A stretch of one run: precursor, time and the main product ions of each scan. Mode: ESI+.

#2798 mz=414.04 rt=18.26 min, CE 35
323.98: 100
294.13: 17
396.13: 11
395.38: 7
354.06: 3
234.09: 3

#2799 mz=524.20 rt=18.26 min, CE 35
182.03: 100
164.95: 11
426.00: 6
361.95: 3
361.26: 3

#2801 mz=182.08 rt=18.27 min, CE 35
164.94: 100
135.94: 24

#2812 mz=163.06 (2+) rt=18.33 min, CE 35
144.91: 100
116.96: 44
106.95: 21
96.85: 16
126.81: 13
134.90: 13
114.79: 9
84.87: 7
88.89: 6
102.84: 4
120.94: 4
90.93: 2

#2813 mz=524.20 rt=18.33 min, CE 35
182.07: 100
164.92: 19
344.15: 6
361.67: 3
324.93: 3
425.96: 2
259.22: 2

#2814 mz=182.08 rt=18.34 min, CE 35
164.99: 100
135.93: 26

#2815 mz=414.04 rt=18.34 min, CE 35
324.07: 100
294.05: 16
396.00: 10
395.34: 5
377.86: 2
306.01: 2
182.07: 2

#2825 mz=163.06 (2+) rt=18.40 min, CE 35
144.92: 100
116.92: 52
126.83: 20
96.83: 19
107.02: 18
134.92: 12
84.85: 10
114.91: 8
88.87: 7
121.02: 6
102.84: 3
98.92: 3
108.96: 2

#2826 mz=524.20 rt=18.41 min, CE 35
182.02: 100
165.04: 13
426.12: 4
506.14: 3
343.49: 2

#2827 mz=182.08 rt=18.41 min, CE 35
164.93: 100
135.95: 26

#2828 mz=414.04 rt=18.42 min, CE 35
323.98: 100
396.11: 14
294.01: 14
395.49: 12
182.07: 3
377.93: 3
359.00: 2

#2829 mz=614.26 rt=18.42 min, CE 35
513.93: 100
305.37: 50
584.11: 50
395.15: 49
443.17: 44
518.22: 40
533.32: 39
440.21: 37
433.10: 29
449.28: 22
323.09: 18
295.08: 15
429.35: 14
551.20: 12

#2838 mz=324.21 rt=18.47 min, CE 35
268.13: 100
212.02: 3

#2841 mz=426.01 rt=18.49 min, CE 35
382.07: 100
335.99: 9
305.69: 3
407.17: 3

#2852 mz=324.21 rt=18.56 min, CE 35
268.15: 100
212.05: 3

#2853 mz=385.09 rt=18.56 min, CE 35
367.06: 100
294.99: 95
324.99: 67
349.02: 52
276.98: 49
259.00: 14
307.03: 7
337.03: 7
265.04: 7
288.80: 4
319.06: 4
300.82: 2
331.01: 2

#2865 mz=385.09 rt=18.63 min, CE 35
366.98: 100
294.86: 90
325.05: 70
277.00: 45
349.05: 45
259.03: 10
264.99: 8
307.06: 8
336.90: 6
366.37: 5
300.93: 3
330.99: 3

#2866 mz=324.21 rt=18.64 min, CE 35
268.16: 100
212.05: 3

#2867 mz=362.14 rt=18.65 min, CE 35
181.97: 100
164.93: 10
344.98: 6
326.94: 5
136.02: 4
316.01: 4
344.14: 3
281.13: 3
286.32: 2
272.20: 2

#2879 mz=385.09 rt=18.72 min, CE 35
367.06: 100
294.95: 94
325.07: 61
349.09: 46
276.91: 43
259.08: 14
306.96: 9
264.89: 7
337.09: 4
318.71: 3
300.73: 3
330.89: 2

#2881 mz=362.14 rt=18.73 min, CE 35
182.01: 100
281.10: 12
165.00: 11
344.22: 10
326.59: 6
136.11: 5
254.36: 3

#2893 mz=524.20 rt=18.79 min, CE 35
182.06: 100
165.00: 11
344.08: 3
478.33: 3
425.89: 3

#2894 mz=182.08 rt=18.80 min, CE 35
164.95: 100
135.96: 26

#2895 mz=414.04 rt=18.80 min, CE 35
324.00: 100
395.96: 19
294.08: 16
395.29: 5
306.00: 3

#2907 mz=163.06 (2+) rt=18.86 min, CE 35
144.95: 100
116.87: 50
106.92: 21
96.88: 16
126.87: 15
84.79: 10
134.96: 7
114.90: 6
88.93: 5
120.95: 5
98.87: 3
102.80: 3

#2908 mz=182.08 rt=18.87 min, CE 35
164.94: 100
135.97: 25

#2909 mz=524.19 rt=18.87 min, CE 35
181.94: 100
164.96: 12
506.31: 2

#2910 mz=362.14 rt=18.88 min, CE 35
182.09: 100
281.22: 12
344.18: 8
136.01: 6
164.93: 6
266.09: 3
315.99: 3
220.04: 2

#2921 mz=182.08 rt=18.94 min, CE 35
164.93: 100
135.93: 25

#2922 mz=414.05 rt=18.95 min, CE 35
324.00: 100
294.05: 31
395.94: 12
395.24: 3
354.00: 3
377.71: 2

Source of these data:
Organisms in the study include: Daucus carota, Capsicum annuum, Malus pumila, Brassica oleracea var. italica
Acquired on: LTQ-FT (Thermo Fisher Scientific)
Sample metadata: tissue: flesh of fruit; organism: Vitis sp.; isolate: KDRI2022_SE62_KP007
Study: LC-MS analysis of 15 vegetables and fruits
Accession: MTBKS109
